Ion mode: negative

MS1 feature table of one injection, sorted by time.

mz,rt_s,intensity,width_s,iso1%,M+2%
1394.372,128,4.1e0,3,-,-
1926.609,128,9.1e0,5,-,-
1538.457,129,1.0e1,7,-,-
777.220,129,1.5e1,4,-,-
162.903,129,7.1e0,4,-,-
1845.557,130,8.0e0,3,-,-
116.925,130,2.2e1,13,-,-
329.085,131,1.1e1,6,-,-
309.111,131,6.1e0,5,-,-
183.014,132,1.7e1,5,-,-
613.131,132,1.1e1,5,-,-
1724.543,132,8.1e0,3,-,-
162.979,133,1.1e1,3,-,-
448.007,133,1.1e1,4,-,-
101.024,133,8.1e0,4,-,-
132.869,133,6.1e0,6,-,-
521.168,133,5.1e1,3,-,-
113.023,133,2.5e1,3,-,-
1772.977,133,7.1e0,3,-,-
156.899,133,5.1e0,4,-,-
306.068,134,1.4e1,4,-,-
479.030,134,1.2e1,4,-,-
173.872,134,6.1e0,3,-,-
363.040,135,2.7e1,2,-,-
387.967,135,1.4e1,4,-,-
116.930,135,2.2e1,6,-,-
568.150,135,1.0e1,2,-,-
396.011,135,1.0e1,7,-,-
1320.406,136,7.1e0,4,-,-
1167.854,136,1.1e1,5,-,-
1015.290,136,6.1e0,5,-,-
306.073,137,1.4e1,6,-,-
229.016,137,7.1e0,6,-,-
593.116,137,6.1e0,3,-,-
152.891,138,1.6e1,3,-,-
1692.505,138,4.1e0,4,-,-
152.896,138,2.7e1,3,-,-
442.960,138,2.0e1,3,-,-
160.894,138,6.1e0,4,-,-
1933.092,138,6.1e0,3,-,-
